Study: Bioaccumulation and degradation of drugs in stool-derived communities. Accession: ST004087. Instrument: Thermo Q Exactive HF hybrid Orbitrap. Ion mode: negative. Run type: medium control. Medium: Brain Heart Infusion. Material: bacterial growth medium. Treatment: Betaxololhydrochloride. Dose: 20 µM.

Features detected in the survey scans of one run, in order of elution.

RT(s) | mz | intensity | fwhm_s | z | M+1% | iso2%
164 | 514.252 | 3.0e5 | 2 | - | - | -
164 | 448.242 | 1.9e5 | 3 | - | - | -
164 | 165.001 | 1.7e5 | 2 | - | - | -
164 | 355.162 | 1.6e5 | 2 | - | - | -
164 | 530.248 | 1.5e5 | 3 | - | - | -
164 | 386.059 | 1.5e5 | 3 | - | - | -
164 | 91.049 | 1.5e5 | 2 | - | - | -
164 | 273.055 | 1.5e5 | 1 | - | - | -
164 | 112.963 | 1.4e5 | 5 | - | - | -
164 | 384.189 | 1.3e5 | 2 | - | - | -
165 | 543.279 | 1.4e6 | 2 | 1 | 23 | -
165 | 413.070 | 1.4e6 | 2 | - | - | -
165 | 308.125 | 7.8e5 | 2 | - | - | -
165 | 317.098 | 7.3e5 | 3 | - | - | -
165 | 371.121 | 6.0e5 | 2 | - | - | -
165 | 357.251 | 5.0e5 | 3 | - | - | -
165 | 374.118 | 4.8e5 | 2 | - | - | -
165 | 241.131 | 4.5e5 | 3 | - | - | -
165 | 336.121 | 4.4e5 | 3 | - | - | -
165 | 361.173 | 3.4e5 | 2 | - | - | -
165 | 160.061 | 3.4e5 | 5 | - | - | -
165 | 476.215 | 3.1e5 | 3 | - | - | -
165 | 296.102 | 2.9e5 | 2 | - | - | -
165 | 566.752 | 2.8e5 | 2 | 2 | 51 | -
165 | 216.099 | 2.7e5 | 4 | - | - | -
165 | 410.107 | 2.5e5 | 2 | - | - | -
165 | 267.072 | 2.4e5 | 3 | - | - | -
165 | 314.136 | 2.1e5 | 2 | - | - | -
165 | 213.088 | 2.1e5 | 4 | - | - | -
165 | 295.006 | 2.0e5 | 2 | - | - | -
165 | 235.046 | 1.9e5 | 2 | - | - | -
165 | 526.252 | 1.6e5 | 3 | - | - | -
165 | 204.087 | 1.6e5 | 2 | - | - | -
165 | 488.237 | 1.4e5 | 5 | - | - | -
165 | 460.169 | 1.4e5 | 2 | - | - | -
165 | 210.088 | 1.3e6 | 2 | 1 | 11 | -
165 | 209.066 | 1.2e6 | 3 | 1 | 7 | -
165 | 560.258 | 5.7e5 | 2 | 1 | 21 | -
165 | 324.120 | 2.9e5 | 2 | - | - | -
165 | 261.099 | 2.7e5 | 2 | - | - | -
165 | 359.194 | 2.6e5 | 6 | - | - | -
165 | 541.263 | 2.5e5 | 3 | - | - | -
165 | 275.125 | 2.3e5 | 8 | - | - | -
165 | 351.141 | 2.3e5 | 3 | - | - | -
165 | 632.205 | 2.2e5 | 2 | - | - | -
165 | 657.322 | 1.9e5 | 2 | - | - | -
165 | 197.012 | 1.9e5 | 2 | - | - | -
165 | 443.215 | 1.7e5 | 3 | - | - | -
165 | 377.086 | 1.7e5 | 2 | - | - | -
166 | 685.319 | 8.7e5 | 3 | 2 | 67 | -
166 | 746.356 | 6.1e5 | 2 | 1 | 49 | -
166 | 341.109 | 4.4e5 | 2 | - | - | -
166 | 444.210 | 3.5e5 | 4 | - | - | -
166 | 343.235 | 2.4e5 | 2 | - | - | -
166 | 355.235 | 2.3e5 | 3 | - | - | -
166 | 455.102 | 2.2e5 | 2 | - | - | -
166 | 414.272 | 1.6e5 | 5 | - | - | -
166 | 343.126 | 1.5e5 | 2 | - | - | -
166 | 476.236 | 1.4e5 | 3 | - | - | -
166 | 210.991 | 1.4e6 | 2 | - | - | -
166 | 284.137 | 1.2e6 | 2 | 1 | 11 | -
166 | 145.061 | 7.6e5 | 2 | - | - | -
166 | 270.121 | 5.0e5 | 2 | - | - | -
166 | 506.274 | 3.4e5 | 2 | 1 | 31 | -
166 | 420.235 | 2.6e5 | 3 | - | - | -
166 | 716.349 | 2.2e5 | 2 | - | - | -
166 | 366.216 | 2.1e5 | 2 | - | - | -
166 | 325.017 | 1.9e5 | 2 | - | - | -
166 | 583.201 | 1.8e5 | 2 | - | - | -
166 | 252.018 | 1.5e5 | 3 | - | - | -
167 | 166.034 | 4.8e5 | 2 | - | - | -
167 | 407.168 | 4.0e5 | 6 | - | - | -
167 | 251.079 | 3.7e5 | 3 | - | - | -
167 | 224.077 | 2.6e5 | 3 | - | - | -
167 | 264.109 | 2.4e5 | 4 | - | - | -
167 | 307.115 | 1.9e5 | 3 | - | - | -
167 | 473.153 | 1.7e5 | 2 | - | - | -
167 | 645.311 | 1.6e5 | 3 | - | - | -
167 | 229.083 | 1.1e6 | 2 | - | - | -
167 | 224.023 | 7.0e5 | 3 | - | - | -
167 | 338.184 | 5.0e5 | 3 | - | - | -
167 | 320.173 | 4.8e5 | 2 | - | - | -
167 | 572.115 | 3.7e5 | 3 | - | - | -
167 | 500.237 | 3.6e5 | 4 | - | - | -
167 | 691.236 | 3.5e5 | 3 | - | - | -
167 | 339.087 | 1.9e5 | 2 | - | - | -
167 | 452.179 | 1.8e5 | 3 | - | - | -
167 | 168.981 | 1.6e5 | 2 | - | - | -
167 | 278.088 | 1.5e5 | 2 | - | - | -
167 | 504.148 | 1.2e6 | 4 | 1 | 21 | -
167 | 517.214 | 1.1e6 | 2 | 1 | 29 | -
167 | 387.189 | 9.0e5 | 2 | - | - | -
167 | 428.215 | 5.4e5 | 3 | - | - | -
167 | 263.071 | 4.4e5 | 3 | - | - | -
167 | 513.232 | 3.7e5 | 2 | - | - | -
167 | 421.246 | 1.4e5 | 2 | - | - | -
168 | 188.104 | 6.1e5 | 2 | - | - | -
168 | 353.183 | 3.7e5 | 2 | - | - | -
168 | 362.144 | 3.3e5 | 2 | - | - | -
168 | 284.099 | 3.0e5 | 2 | - | - | -
